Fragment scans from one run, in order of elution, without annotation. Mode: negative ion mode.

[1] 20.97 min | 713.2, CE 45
(713.2 100)
(669.2 35)
(465.4 29)
(323.5 28)
(123.1 27)
(147.7 25)
(112.7 25)
(451.4 25)
(182.5 24)
(190.9 24)
(270.6 24)
(136.5 24)
(431.9 24)
(327.4 23)
(677.5 23)
(688.4 23)
(399.1 23)
(441.7 23)
(108.5 21)

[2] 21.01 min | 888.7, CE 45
(886.7 100)
(765.8 87)
(411.3 87)
(157.3 86)
(241.8 86)
(210.3 80)
(418.4 80)
(137.3 79)
(256.4 76)
(400.9 75)
(227.1 72)
(314.3 69)
(102.3 68)
(159.2 68)

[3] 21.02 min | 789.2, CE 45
(789.2 100)
(480.3 21)
(595.6 17)
(533.2 16)
(184.6 16)
(608.0 16)
(234.8 16)
(727.0 16)
(158.6 15)
(439.8 15)
(668.8 15)
(295.4 15)
(253.7 15)
(111.4 14)
(286.9 14)
(755.2 14)
(120.5 14)
(274.2 14)
(299.3 13)

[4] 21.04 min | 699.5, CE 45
(699.5 100)
(402.6 78)
(196.8 74)
(101.7 73)
(416.1 66)
(158.6 59)
(238.8 59)
(260.1 58)
(172.1 57)
(106.0 57)
(144.4 56)
(569.9 56)
(446.7 55)
(208.1 55)
(331.7 55)
(108.0 53)
(501.9 52)
(101.6 51)
(179.3 51)
(113.0 48)

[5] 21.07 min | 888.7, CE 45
(842.7 100)
(179.6 35)
(355.6 35)
(410.0 35)
(102.5 32)
(216.4 32)
(328.7 32)
(418.2 30)
(171.2 30)
(219.4 29)
(283.6 29)
(601.8 28)
(396.0 27)

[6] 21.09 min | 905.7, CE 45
(905.7 100)
(126.0 91)
(167.5 85)
(144.0 83)
(126.4 82)
(243.3 81)
(498.4 80)
(242.1 78)
(542.2 74)
(216.2 73)
(155.1 73)
(573.0 73)
(132.1 72)
(303.2 68)
(148.4 68)
(189.8 63)

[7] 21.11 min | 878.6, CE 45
(878.7 100)
(203.9 59)
(133.5 55)
(460.6 54)
(645.7 53)
(328.5 52)
(468.3 51)
(327.0 51)
(205.1 51)
(144.3 50)
(181.8 50)
(227.3 49)
(206.8 49)
(397.4 49)
(174.0 48)
(842.7 48)
(131.6 48)
(149.8 48)
(369.4 48)
(558.8 47)
(421.9 46)
(429.7 45)
(388.1 45)
(577.5 44)
(106.1 43)

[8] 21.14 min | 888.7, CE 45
(842.7 100)
(438.4 42)
(242.2 39)
(480.9 35)
(173.8 34)
(256.6 32)
(210.0 31)
(804.7 30)
(109.4 29)
(878.0 29)
(209.9 28)
(278.2 28)

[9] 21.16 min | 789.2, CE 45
(789.2 100)
(174.6 16)
(410.3 16)
(779.1 15)
(112.6 14)
(155.4 14)
(151.9 13)
(141.3 13)
(143.1 12)
(108.9 12)
(148.8 12)
(247.0 11)

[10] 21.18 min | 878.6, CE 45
(289.5 100)
(435.9 99)
(228.9 96)
(366.9 92)
(146.2 91)
(666.6 90)
(171.9 86)
(176.5 86)
(860.8 83)
(100.3 79)
(346.3 78)
(205.9 75)
(679.1 75)
(109.3 73)
(108.8 72)
(159.9 70)
(127.8 67)

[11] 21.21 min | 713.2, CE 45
(713.2 100)
(669.2 45)
(275.3 24)
(638.0 22)
(109.5 21)
(126.5 21)
(648.6 20)
(506.4 20)
(196.1 19)
(436.0 18)
(100.2 18)

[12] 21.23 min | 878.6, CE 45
(210.0 100)
(115.2 98)
(184.8 96)
(293.6 95)
(520.8 94)
(498.7 93)
(488.0 88)
(113.4 88)
(165.1 86)
(124.8 86)
(136.3 85)
(104.4 84)
(112.9 84)
(224.3 83)
(176.7 83)
(438.4 82)
(210.3 82)
(151.5 78)
(131.3 78)
(206.5 77)
(138.3 75)

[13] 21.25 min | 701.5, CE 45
(701.5 100)
(153.5 45)
(132.1 43)
(160.9 39)
(305.1 39)
(230.6 39)
(146.2 37)
(391.9 37)
(364.5 36)
(114.2 35)
(412.2 35)
(218.8 35)
(179.4 34)
(446.9 33)
(251.4 33)
(162.7 33)

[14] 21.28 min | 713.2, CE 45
(713.2 100)
(442.6 40)
(669.2 40)
(144.1 39)
(314.0 38)
(443.2 36)
(107.5 35)
(501.1 35)
(545.2 34)
(257.9 34)
(137.2 33)
(103.9 33)
(176.9 32)
(706.7 32)
(275.5 31)
(257.5 30)
(120.7 29)
(403.3 29)
(269.5 29)
(520.6 29)
(109.2 28)
(296.6 26)

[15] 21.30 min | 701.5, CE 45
(283.3 100)
(699.5 89)
(701.5 82)
(104.0 72)
(306.9 68)
(377.6 67)
(320.3 66)
(633.4 65)
(187.9 65)
(277.9 64)
(168.8 63)
(293.8 60)
(131.8 60)
(258.4 58)
(102.8 58)
(653.2 57)
(165.7 57)
(153.4 57)
(389.5 57)
(219.5 56)
(416.6 55)
(441.4 53)
(210.2 53)
(103.4 52)
(225.1 52)

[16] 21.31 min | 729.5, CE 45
(117.5 100)
(132.9 100)
(169.8 90)
(486.1 87)
(346.7 86)
(251.7 82)
(114.5 80)
(105.2 73)
(224.4 73)
(213.4 70)
(207.1 69)

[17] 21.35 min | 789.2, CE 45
(789.2 100)
(199.4 19)
(317.8 19)
(132.6 18)
(122.9 18)
(230.0 18)
(324.9 17)
(127.5 16)
(435.1 16)
(425.3 16)
(212.1 16)
(732.9 16)
(165.4 16)
(167.7 15)
(736.5 15)
(349.6 15)
(205.4 15)
(250.0 15)
(409.9 14)
(102.4 14)
(467.0 14)

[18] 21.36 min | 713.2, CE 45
(713.2 100)
(669.2 46)
(272.3 28)
(641.7 28)
(263.3 27)
(658.2 26)
(255.3 25)
(159.6 25)
(209.7 25)
(616.2 24)
(130.3 24)
(148.3 24)
(271.4 24)
(341.4 24)
(196.8 24)
(302.8 24)
(108.7 24)
(262.1 23)
(110.4 23)
(172.5 23)
(205.3 23)

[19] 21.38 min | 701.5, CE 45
(701.5 100)
(283.3 75)
(699.5 73)
(525.5 63)
(277.3 52)
(261.4 51)
(214.7 50)
(510.2 49)
(536.7 49)
(103.2 48)
(271.9 48)
(203.1 48)
(352.6 47)
(126.7 46)
(240.0 46)
(216.1 46)
(102.2 45)
(113.1 45)
(147.5 44)
(130.6 44)
(145.3 44)
(496.1 42)
(190.9 41)
(302.4 40)

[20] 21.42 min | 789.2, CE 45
(789.2 100)
(140.6 16)
(186.3 16)
(633.0 15)
(277.3 15)
(364.9 14)
(303.3 14)
(590.0 14)
(466.4 14)
(487.4 14)
(158.4 13)
(348.1 13)
(149.7 13)
(384.9 13)
(574.8 12)
(380.5 12)
(533.2 12)
(105.7 12)

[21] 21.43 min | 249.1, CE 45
(215.9 100)
(148.9 98)
(222.0 95)
(229.6 95)
(192.8 94)
(207.1 93)
(191.1 86)
(120.3 75)

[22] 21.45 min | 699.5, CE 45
(699.5 100)
(252.4 67)
(133.7 64)
(246.3 64)
(426.5 63)
(171.4 62)
(329.1 62)
(138.6 61)
(506.9 60)
(212.6 54)

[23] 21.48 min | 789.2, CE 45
(789.2 100)
(376.0 21)
(268.2 18)
(149.6 18)
(126.0 18)
(316.1 18)
(234.0 18)
(481.3 17)
(169.6 17)
(356.5 17)
(108.8 16)

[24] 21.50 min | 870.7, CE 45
(211.6 100)
(416.8 97)
(824.7 97)
(122.6 96)
(675.2 88)
(658.6 85)
(105.9 85)
(237.2 84)
(250.8 83)
(405.8 83)
(275.4 81)
(339.5 80)
(141.5 78)
(634.6 77)
(268.0 77)
(659.8 76)
(263.8 74)
(174.0 73)
(212.7 73)
(177.7 72)
(152.7 67)
(152.7 62)

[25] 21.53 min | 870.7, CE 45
(824.7 100)
(260.4 95)
(201.2 87)
(613.9 83)
(108.3 82)
(255.7 80)
(201.4 78)
(107.0 77)
(287.3 75)
(125.2 74)
(419.1 71)
(193.9 71)
(721.6 70)
(580.8 70)
(500.4 62)

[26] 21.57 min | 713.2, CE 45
(713.2 100)
(669.2 51)
(666.6 28)
(100.7 26)
(201.9 25)
(342.5 24)
(136.5 23)
(264.8 23)
(153.5 22)
(181.5 22)
(152.0 22)
(176.8 22)
(101.9 22)
(507.8 22)
(108.9 22)
(557.3 21)
(256.0 21)
(123.3 21)
(185.0 21)
(147.6 20)
(617.7 20)

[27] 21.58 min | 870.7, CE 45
(749.9 100)
(396.7 98)
(543.5 86)
(809.5 84)
(145.8 81)
(177.5 80)
(147.7 78)
(797.7 74)
(142.9 68)

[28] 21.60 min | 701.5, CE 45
(654.6 100)
(357.8 82)
(304.9 71)
(535.1 69)
(180.2 69)
(114.0 68)
(115.7 67)
(318.1 67)
(128.4 65)
(258.1 64)
(170.2 63)
(202.4 60)
(502.8 60)
(352.9 58)
(434.6 58)
(115.5 53)
(104.5 50)

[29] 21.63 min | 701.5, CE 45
(701.5 100)
(699.5 100)
(166.7 73)
(227.3 71)
(192.7 62)
(233.7 62)
(292.8 60)
(345.8 58)
(173.4 58)
(281.3 57)
(131.2 57)
(555.8 56)
(189.2 56)
(263.0 55)
(567.5 55)
(100.1 54)
(106.3 53)
(139.6 52)
(132.0 51)
(103.3 50)
(104.6 46)

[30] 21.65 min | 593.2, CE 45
(593.2 100)
(317.4 35)
(564.4 32)
(138.2 30)
(395.2 30)
(181.3 29)
(156.4 29)
(388.3 29)
(557.9 28)
(466.9 28)
(576.8 28)
(395.2 28)
(316.8 28)
(155.8 27)
(126.7 27)
(110.7 27)
(107.5 27)
(102.1 27)
(194.3 27)
(145.1 25)
(176.9 25)
(114.9 25)
(168.0 25)
(161.7 25)
(183.9 24)

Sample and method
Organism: Hevea confusa
Mass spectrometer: Thermo LTQ XL
Sample: method: negative mode, reversed phase C18; material: latex; chromatography: Reversed phase; CERI L-column3 C18 Metal-Free column (100 x 2mm, 2µm); species: H. confusa; sample source: Latex
Study: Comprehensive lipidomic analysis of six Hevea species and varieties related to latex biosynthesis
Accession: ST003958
